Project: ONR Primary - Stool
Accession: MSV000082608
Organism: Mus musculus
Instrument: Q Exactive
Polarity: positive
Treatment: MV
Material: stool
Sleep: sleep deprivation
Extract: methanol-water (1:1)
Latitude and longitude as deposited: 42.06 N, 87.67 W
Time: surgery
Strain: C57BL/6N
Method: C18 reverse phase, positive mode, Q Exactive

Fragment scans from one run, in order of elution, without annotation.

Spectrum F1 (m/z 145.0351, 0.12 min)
| m/e | Height |
| ---: | ---: |
| 84.9597 | 2832 |
| 97.0077 | 536 |
| 121.9659 | 3098 |
| 122.0190 | 10000 |
| 126.9552 | 578 |

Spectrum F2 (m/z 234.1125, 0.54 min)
| m/e | Height |
| ---: | ---: |
| 56.0498 | 1271 |
| 72.0811 | 742 |
| 74.0602 | 9736 |
| 75.0635 | 422 |
| 84.0445 | 339 |
| 84.0809 | 772 |
| 86.0964 | 2786 |
| 91.0541 | 394 |
| 101.0708 | 314 |
| 105.0695 | 1705 |
| 115.0540 | 317 |
| 120.0806 | 1141 |
| 130.0648 | 1567 |
| 132.0112 | 1093 |
| 132.0806 | 7153 |
| 132.1015 | 2646 |
| 134.0965 | 435 |
| 144.0806 | 2627 |
| 156.0808 | 458 |
| 162.0918 | 812 |
| 187.1444 | 1782 |
| 188.0724 | 418 |
| 193.9300 | 922 |
| 211.9405 | 462 |
| 234.1105 | 10000 |

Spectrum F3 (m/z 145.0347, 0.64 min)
| m/e | Height |
| ---: | ---: |
| 84.9594 | 1979 |
| 97.0072 | 832 |
| 98.0958 | 356 |
| 102.9698 | 354 |
| 121.9655 | 2817 |
| 122.0187 | 10000 |

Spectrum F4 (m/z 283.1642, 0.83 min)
| m/e | Height |
| ---: | ---: |
| 52.0455 | 466 |
| 83.0603 | 1122 |
| 84.0810 | 919 |
| 101.0602 | 601 |
| 110.0707 | 1832 |
| 115.0976 | 524 |
| 117.0032 | 567 |
| 183.1130 | 1405 |
| 283.1628 | 10000 |

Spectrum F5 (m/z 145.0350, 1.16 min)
| m/e | Height |
| ---: | ---: |
| 84.9595 | 2059 |
| 97.0073 | 962 |
| 121.9658 | 2400 |
| 122.0189 | 10000 |
| 126.9554 | 328 |

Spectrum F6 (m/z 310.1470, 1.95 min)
| m/e | Height |
| ---: | ---: |
| 100.0214 | 2581 |
| 146.0266 | 10000 |
| 232.1053 | 673 |
| 289.3239 | 586 |
| 310.1447 | 9761 |

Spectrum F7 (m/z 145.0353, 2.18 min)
| m/e | Height |
| ---: | ---: |
| 62.9293 | 475 |
| 84.9598 | 1479 |
| 97.0074 | 933 |
| 117.0700 | 439 |
| 121.9658 | 2032 |
| 122.0191 | 10000 |

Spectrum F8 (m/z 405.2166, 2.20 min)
| m/e | Height |
| ---: | ---: |
| 84.0809 | 3201 |
| 132.0839 | 10000 |
| 263.1747 | 318 |
| 405.2199 | 1219 |

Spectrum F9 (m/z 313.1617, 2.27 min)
| m/e | Height |
| ---: | ---: |
| 74.9496 | 221 |
| 84.0808 | 445 |
| 100.9024 | 243 |
| 237.1483 | 367 |
| 255.1578 | 1134 |
| 313.1585 | 10000 |

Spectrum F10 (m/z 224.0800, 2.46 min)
| m/e | Height |
| ---: | ---: |
| 67.0545 | 1008 |
| 125.0150 | 9165 |
| 138.9943 | 421 |
| 151.0307 | 383 |
| 153.0698 | 404 |
| 154.0774 | 461 |
| 163.0301 | 735 |
| 165.0102 | 389 |
| 179.0618 | 5874 |
| 180.0656 | 416 |
| 189.0461 | 1104 |
| 206.0726 | 1162 |
| 207.0569 | 10000 |
| 208.0609 | 532 |
| 224.0837 | 1663 |

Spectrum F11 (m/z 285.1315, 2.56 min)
| m/e | Height |
| ---: | ---: |
| 57.0493 | 507 |
| 70.0651 | 761 |
| 84.0808 | 507 |
| 86.0963 | 577 |
| 114.0549 | 1160 |
| 130.0656 | 586 |
| 144.0805 | 868 |
| 165.9614 | 598 |
| 168.0484 | 574 |
| 202.0795 | 657 |
| 213.8760 | 546 |
| 240.1595 | 1244 |
| 285.1305 | 10000 |

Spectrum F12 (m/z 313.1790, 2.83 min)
| m/e | Height |
| ---: | ---: |
| 81.0699 | 1843 |
| 93.0699 | 813 |
| 105.0696 | 3638 |
| 109.1011 | 520 |
| 119.0856 | 563 |
| 123.0441 | 492 |
| 129.0694 | 511 |
| 131.0855 | 729 |
| 140.0699 | 1532 |
| 172.1077 | 1852 |
| 173.0956 | 614 |
| 183.1169 | 636 |
| 185.0964 | 526 |
| 195.1156 | 579 |
| 211.1113 | 536 |
| 223.1480 | 576 |
| 225.1638 | 2198 |
| 231.1007 | 822 |
| 239.1795 | 564 |
| 249.1638 | 2622 |
| 257.1165 | 836 |
| 267.1737 | 4473 |
| 271.1672 | 875 |
| 277.1594 | 610 |
| 285.1823 | 593 |
| 295.1682 | 2274 |
| 303.6677 | 552 |
| 313.1836 | 10000 |

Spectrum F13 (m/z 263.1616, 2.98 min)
| m/e | Height |
| ---: | ---: |
| 67.0551 | 685 |
| 69.9079 | 685 |
| 85.9225 | 615 |
| 116.0704 | 1086 |
| 129.0703 | 789 |
| 151.0385 | 746 |
| 152.2000 | 716 |
| 179.1515 | 864 |
| 235.0931 | 754 |
| 239.0949 | 1307 |
| 263.1585 | 10000 |

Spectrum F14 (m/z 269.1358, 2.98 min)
| m/e | Height |
| ---: | ---: |
| 81.0702 | 307 |
| 86.0600 | 1039 |
| 95.0854 | 273 |
| 119.0849 | 301 |
| 123.0802 | 294 |
| 137.0955 | 553 |
| 145.1017 | 359 |
| 269.1351 | 10000 |

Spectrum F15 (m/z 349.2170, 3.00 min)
| m/e | Height |
| ---: | ---: |
| 53.0414 | 434 |
| 84.0805 | 570 |
| 101.0595 | 1146 |
| 119.0854 | 520 |
| 130.0646 | 1014 |
| 180.9788 | 502 |
| 222.8191 | 571 |
| 349.2146 | 10000 |

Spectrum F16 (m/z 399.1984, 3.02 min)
| m/e | Height |
| ---: | ---: |
| 50.9888 | 293 |
| 58.9457 | 334 |
| 70.0654 | 367 |
| 84.0806 | 500 |
| 86.0964 | 546 |
| 197.0782 | 497 |
| 259.0812 | 660 |
| 311.1473 | 487 |
| 345.2505 | 444 |
| 381.1910 | 520 |
| 396.9438 | 507 |
| 399.1990 | 10000 |

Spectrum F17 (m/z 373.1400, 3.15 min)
| m/e | Height |
| ---: | ---: |
| 56.9177 | 504 |
| 108.0807 | 759 |
| 141.0015 | 632 |
| 148.1201 | 622 |
| 150.0905 | 1064 |
| 168.1015 | 10000 |
| 275.1753 | 1115 |
| 293.1862 | 1194 |

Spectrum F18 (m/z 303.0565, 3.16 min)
| m/e | Height |
| ---: | ---: |
| 124.0755 | 2517 |
| 138.0909 | 303 |
| 180.1016 | 10000 |
| 239.0949 | 1299 |
| 257.1047 | 595 |

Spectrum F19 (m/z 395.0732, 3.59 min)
| m/e | Height |
| ---: | ---: |
| 81.0699 | 1037 |
| 84.0808 | 2375 |
| 94.0109 | 1353 |
| 117.0709 | 1582 |
| 120.9818 | 1099 |
| 229.0108 | 1625 |
| 395.0719 | 10000 |

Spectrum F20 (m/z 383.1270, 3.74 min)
| m/e | Height |
| ---: | ---: |
| 273.1599 | 813 |
| 301.1537 | 10000 |
| 302.1574 | 1052 |

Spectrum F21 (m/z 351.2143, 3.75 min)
| m/e | Height |
| ---: | ---: |
| 51.0676 | 447 |
| 54.0095 | 500 |
| 67.8832 | 576 |
| 68.9394 | 539 |
| 126.0224 | 831 |
| 157.1013 | 648 |
| 216.0370 | 703 |
| 315.1962 | 809 |
| 351.2165 | 10000 |

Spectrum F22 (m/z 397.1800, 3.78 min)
| m/e | Height |
| ---: | ---: |
| 50.0664 | 1133 |
| 94.0814 | 1344 |
| 119.1473 | 1325 |
| 124.9747 | 1402 |
| 166.0871 | 2167 |
| 189.1128 | 1743 |
| 211.0945 | 1798 |
| 243.9672 | 1545 |
| 272.1274 | 3013 |
| 315.1937 | 2290 |
| 397.1801 | 10000 |

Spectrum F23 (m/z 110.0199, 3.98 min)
| m/e | Height |
| ---: | ---: |
| 67.0545 | 1208 |
| 72.9373 | 687 |
| 77.9989 | 1516 |
| 81.0700 | 438 |
| 87.0040 | 10000 |
| 90.9475 | 446 |
| 96.0091 | 582 |

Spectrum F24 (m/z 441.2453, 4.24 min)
| m/e | Height |
| ---: | ---: |
| 59.0498 | 563 |
| 84.0811 | 888 |
| 84.9049 | 533 |
| 91.9125 | 789 |
| 95.0856 | 1196 |
| 107.0857 | 1163 |
| 117.0705 | 592 |
| 119.0856 | 709 |
| 121.1010 | 814 |
| 131.0856 | 630 |
| 133.1015 | 735 |
| 147.1173 | 660 |
| 161.1338 | 1034 |
| 211.0939 | 658 |
| 363.8183 | 658 |
| 369.2376 | 598 |
| 412.4278 | 735 |
| 439.0626 | 630 |
| 441.2491 | 10000 |

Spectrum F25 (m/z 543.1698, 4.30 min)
| m/e | Height |
| ---: | ---: |
| 91.9126 | 415 |
| 389.1573 | 941 |
| 405.1538 | 314 |
| 407.1685 | 2549 |
| 409.1819 | 10000 |
| 410.1862 | 1790 |
| 427.1923 | 5063 |
| 428.1966 | 347 |
| 441.1748 | 307 |
| 445.2028 | 748 |
| 507.1512 | 673 |
| 525.1602 | 1025 |

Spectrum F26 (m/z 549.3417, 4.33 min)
| m/e | Height |
| ---: | ---: |
| 227.1542 | 356 |
| 299.1746 | 4038 |
| 300.1822 | 10000 |
| 301.1869 | 718 |
| 424.2585 | 671 |
| 425.2676 | 1108 |
| 549.3408 | 2512 |

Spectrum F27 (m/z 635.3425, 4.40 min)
| m/e | Height |
| ---: | ---: |
| 148.0729 | 2524 |
| 148.1748 | 551 |
| 202.0833 | 4963 |
| 204.0630 | 628 |
| 206.0788 | 1842 |
| 209.0260 | 447 |
| 235.0667 | 473 |
| 238.8436 | 475 |
| 327.1686 | 816 |
| 331.1625 | 10000 |
| 332.1655 | 854 |
| 476.0668 | 487 |
| 522.5399 | 599 |

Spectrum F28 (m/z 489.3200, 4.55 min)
| m/e | Height |
| ---: | ---: |
| 67.0057 | 532 |
| 69.0700 | 975 |
| 81.0698 | 751 |
| 86.0964 | 901 |
| 95.0852 | 1157 |
| 107.0856 | 1429 |
| 119.0856 | 903 |
| 121.1011 | 1177 |
| 133.1007 | 1385 |
| 159.1166 | 1404 |
| 161.1324 | 1278 |
| 171.0200 | 638 |
| 173.1321 | 1226 |
| 187.1481 | 916 |
| 199.1478 | 1219 |
| 227.1750 | 660 |
| 263.1621 | 737 |
| 407.2986 | 685 |
| 441.2997 | 1289 |
| 489.3172 | 10000 |

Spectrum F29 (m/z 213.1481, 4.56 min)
| m/e | Height |
| ---: | ---: |
| 67.0543 | 2923 |
| 69.0700 | 4057 |
| 70.0652 | 3768 |
| 81.0698 | 3596 |
| 83.0856 | 2761 |
| 87.0438 | 2910 |
| 88.0757 | 5935 |
| 93.0696 | 4145 |
| 95.0855 | 3554 |
| 117.0698 | 3262 |
| 131.0858 | 3653 |
| 143.0852 | 3037 |
| 149.9408 | 3551 |
| 157.1011 | 10000 |
| 171.1162 | 4628 |

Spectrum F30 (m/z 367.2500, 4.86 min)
| m/e | Height |
| ---: | ---: |
| 67.0548 | 482 |
| 88.8786 | 506 |
| 93.0699 | 468 |
| 118.0008 | 542 |
| 118.0792 | 498 |
| 145.1011 | 696 |
| 200.2245 | 526 |
| 242.0904 | 614 |
| 245.9453 | 545 |
| 280.9079 | 571 |
| 367.2450 | 10000 |
